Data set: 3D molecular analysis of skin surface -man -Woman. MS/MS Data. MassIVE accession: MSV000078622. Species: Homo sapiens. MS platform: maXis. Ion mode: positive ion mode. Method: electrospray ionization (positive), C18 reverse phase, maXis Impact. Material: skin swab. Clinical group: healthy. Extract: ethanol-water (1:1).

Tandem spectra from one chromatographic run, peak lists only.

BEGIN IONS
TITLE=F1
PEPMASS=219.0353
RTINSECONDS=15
96.9815 95
103.9644 91
134.1178 78
150.1038 84
160.0785 78
160.9815 76
162.0795 83
174.1127 52
177.1466 66
178.1070 71
180.1211 59
184.0718 90
190.1120 78
203.1618 72
203.2113 79
205.0018 60
215.0274 78
217.2193 100
END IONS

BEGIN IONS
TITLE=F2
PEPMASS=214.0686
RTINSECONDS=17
97.1011 72
110.0728 65
125.0287 58
126.0075 49
145.0664 63
152.0299 87
152.0937 50
156.0740 55
167.0889 51
170.0472 72
170.0942 65
171.0091 54
174.9914 56
180.0389 85
188.0353 71
192.9998 100
194.0566 69
195.0901 63
END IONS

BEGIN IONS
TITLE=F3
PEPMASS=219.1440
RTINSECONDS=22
98.9790 47
106.0282 51
110.0744 42
122.9942 42
130.0504 100
132.0429 42
132.1046 71
133.0947 38
141.0934 46
141.9529 46
150.0585 57
158.0187 48
173.1262 86
175.0668 52
175.0886 66
176.1129 46
203.0835 41
217.1066 55
END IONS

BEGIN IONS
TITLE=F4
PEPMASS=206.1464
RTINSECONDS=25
95.0877 84
113.0656 89
132.0839 98
154.0362 100
161.1309 75
188.1252 80
196.1385 80
204.1226 91
END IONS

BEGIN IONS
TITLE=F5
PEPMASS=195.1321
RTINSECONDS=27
79.0012 94
115.9555 75
124.9663 85
136.1123 74
149.9487 62
151.9488 75
152.9465 94
155.1423 38
171.9550 83
176.9360 81
177.0339 100
183.0339 94
193.1012 36
END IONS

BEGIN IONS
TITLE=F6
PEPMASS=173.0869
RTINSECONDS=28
105.0671 45
109.8990 45
114.0517 32
115.0315 40
130.0447 47
132.0061 61
132.1114 45
141.0838 22
145.0687 23
153.0522 42
154.9638 39
155.0035 42
158.1111 45
159.0824 72
171.0609 100
171.0922 47
END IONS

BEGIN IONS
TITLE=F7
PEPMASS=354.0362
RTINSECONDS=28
125.8689 54
160.1471 48
161.1384 50
163.0108 46
168.0964 43
194.0121 50
206.0064 44
207.0159 52
225.1080 40
226.9991 42
251.0071 60
266.0302 62
279.0663 59
279.1660 43
297.1672 44
312.0110 53
351.2912 100
352.2805 44
END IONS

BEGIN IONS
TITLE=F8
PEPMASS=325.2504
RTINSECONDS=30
145.0446 44
158.1987 39
163.9830 49
176.1370 40
181.0494 32
195.1223 44
219.1315 45
235.9856 34
265.0992 35
265.2451 35
268.1702 36
279.0529 34
280.7843 55
285.2839 39
303.2878 41
323.1269 35
323.1810 100
323.2111 37
END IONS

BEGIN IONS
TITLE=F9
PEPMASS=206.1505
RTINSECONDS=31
96.0781 53
100.9948 46
115.0390 44
128.9871 49
146.0556 59
146.1181 34
146.9927 36
160.0288 42
168.0214 58
186.9479 14
186.9724 65
188.0699 100
190.0765 40
END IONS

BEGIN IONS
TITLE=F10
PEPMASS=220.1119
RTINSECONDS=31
105.0834 23
133.0623 36
157.0743 43
159.0936 45
161.0955 40
172.0411 54
173.1287 33
175.0856 51
176.1161 100
177.0074 34
177.1292 42
183.0985 39
200.8207 54
201.1198 52
202.1230 39
204.0572 39
218.1002 82
220.1102 55
END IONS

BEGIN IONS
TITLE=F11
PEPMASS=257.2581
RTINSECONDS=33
99.0424 100
150.9936 27
153.9721 58
160.1372 29
163.0821 50
163.1507 32
168.1427 48
179.1374 61
195.9129 33
197.0762 38
199.0901 48
202.1231 40
214.9333 33
239.1515 33
240.1374 29
255.0861 33
END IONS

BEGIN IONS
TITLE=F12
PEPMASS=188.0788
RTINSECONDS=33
109.9241 36
115.0593 42
118.0662 44
120.0129 72
132.1069 59
143.0813 50
144.0802 50
145.9498 43
146.0585 100
149.9609 37
163.9702 34
167.9905 54
168.0679 53
170.0578 43
172.0359 59
186.1095 42
END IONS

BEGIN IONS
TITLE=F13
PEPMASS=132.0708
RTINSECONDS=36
98.1038 67
112.0311 100
116.1077 76
130.0426 22
END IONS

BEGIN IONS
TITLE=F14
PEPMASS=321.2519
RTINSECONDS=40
151.0915 60
171.0872 60
173.0451 55
189.1395 64
200.0799 64
202.9984 70
210.9605 66
227.9779 76
228.9702 100
229.0223 63
249.0042 84
258.9340 60
263.0138 60
303.2536 69
305.0132 58
305.1175 79
306.1474 64
319.1404 69
END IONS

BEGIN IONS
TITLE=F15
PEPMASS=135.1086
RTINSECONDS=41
115.9515 100
116.0265 95
130.9978 95
133.0696 93
END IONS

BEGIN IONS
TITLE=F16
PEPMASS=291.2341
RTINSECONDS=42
100.0751 15
110.0746 15
112.0481 14
142.1238 15
160.1022 14
160.1335 100
161.0543 12
161.1297 29
165.0477 11
180.0658 13
186.9701 12
188.9318 11
231.9347 14
273.2200 13
274.2144 12
274.2473 16
276.3078 15
287.1098 16
END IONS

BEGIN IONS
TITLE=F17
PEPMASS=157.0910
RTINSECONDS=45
111.0432 84
128.1049 94
132.0794 92
141.0555 76
141.0886 78
141.8437 90
141.9101 24
155.0333 69
155.0680 100
155.1473 59
END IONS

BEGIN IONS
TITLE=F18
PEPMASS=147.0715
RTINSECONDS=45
104.9468 17
106.0220 26
111.1023 23
116.0091 26
116.1506 21
117.0575 18
119.0599 25
120.0522 19
120.1067 31
128.9917 24
129.1149 100
130.0517 25
130.0789 15
130.1275 25
131.0066 9
END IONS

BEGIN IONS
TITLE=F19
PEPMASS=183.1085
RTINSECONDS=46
91.0579 66
93.0917 89
95.0470 73
124.0523 87
125.0242 90
136.0716 84
137.0940 69
141.9577 81
142.9623 71
143.9563 100
145.9306 87
147.0290 87
153.9820 69
155.1102 82
163.9830 87
168.0628 74
181.0760 79
181.1086 85
END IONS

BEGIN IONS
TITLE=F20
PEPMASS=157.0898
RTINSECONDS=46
98.0565 32
100.0769 50
110.0695 100
111.0537 45
111.0726 25
111.9700 32
112.0269 93
112.8837 11
113.9626 10
120.0914 31
129.1635 34
139.0818 39
155.0234 31
END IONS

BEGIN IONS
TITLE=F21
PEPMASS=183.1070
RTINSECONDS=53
112.9875 36
124.0316 41
125.0176 41
125.9824 39
130.9954 41
133.0351 34
135.0442 36
136.0707 32
137.8595 42
140.9635 46
141.9544 100
142.9530 46
149.9952 48
155.0682 43
167.0762 37
167.1045 44
167.9701 36
181.0873 99
END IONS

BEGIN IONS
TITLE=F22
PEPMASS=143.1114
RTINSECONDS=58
82.9862 5
115.0061 35
125.0988 43
126.0993 48
127.8912 60
127.9790 18
133.9480 53
143.1078 100
END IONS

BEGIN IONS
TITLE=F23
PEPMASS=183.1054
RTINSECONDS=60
84.0099 36
97.9757 36
115.9598 44
123.0449 43
123.0758 41
124.0492 37
128.9871 42
136.0716 50
141.9577 100
142.9585 52
147.9498 38
155.0804 38
164.0543 49
165.0551 50
165.0847 46
180.0068 40
181.0764 37
181.1621 39
END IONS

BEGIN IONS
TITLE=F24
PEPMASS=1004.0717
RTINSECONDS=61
271.9545 33
489.0646 36
504.8091 36
600.7961 37
606.6542 44
632.8870 52
648.0012 40
678.8216 42
683.8865 57
783.7869 39
825.3993 34
828.3522 40
883.6666 41
943.9966 100
944.9812 29
945.0118 34
945.0351 41
980.6086 40
END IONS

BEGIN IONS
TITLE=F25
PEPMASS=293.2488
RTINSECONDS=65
97.0914 12
136.0081 4
140.1048 11
142.1261 15
151.8779 9
160.1324 100
161.1308 18
165.0477 4
166.0925 10
188.0328 14
191.9721 11
191.9969 12
263.0463 13
264.0640 14
273.0982 14
273.2183 12
274.2194 19
END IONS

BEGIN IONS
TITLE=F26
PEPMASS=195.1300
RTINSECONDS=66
107.0903 18
128.9850 34
130.9612 37
131.0022 41
133.0809 31
136.0777 50
148.9906 33
164.0494 69
168.0448 52
174.9905 100
175.0142 46
176.9335 38
177.0012 41
177.9701 36
193.0848 32
END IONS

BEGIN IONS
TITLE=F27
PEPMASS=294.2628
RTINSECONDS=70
121.0377 45
127.0979 46
142.1230 100
142.9387 30
158.0113 35
160.1333 96
161.1318 97
183.1015 65
207.0105 38
211.0965 43
235.0409 44
237.1217 35
250.9332 45
255.2262 49
274.2208 43
279.0601 39
280.2383 46
286.2907 30
END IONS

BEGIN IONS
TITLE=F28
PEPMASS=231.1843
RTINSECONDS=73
90.1242 43
111.9639 33
116.0736 27
118.0892 27
122.9590 35
123.0827 38
154.9812 43
161.9939 35
176.9840 35
181.1410 25
183.1120 42
189.9563 25
197.1073 35
203.1745 31
207.9596 23
213.0762 31
213.1750 31
229.1167 100
END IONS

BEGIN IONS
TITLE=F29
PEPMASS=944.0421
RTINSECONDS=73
209.9100 65
262.9141 100
356.0050 54
442.7631 44
536.7476 21
548.9470 65
588.1812 47
598.1417 26
614.7753 56
666.8877 11
839.4109 93
880.9195 35
END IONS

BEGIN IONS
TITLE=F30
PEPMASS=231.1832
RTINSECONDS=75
95.0608 26
115.9601 24
132.1004 23
145.9430 25
153.0897 29
167.0691 23
183.1113 100
183.1448 27
189.9509 27
191.9613 28
193.0050 29
211.1055 34
213.1636 30
216.1523 27
220.0583 24
229.0855 31
229.1222 88
229.2151 29
END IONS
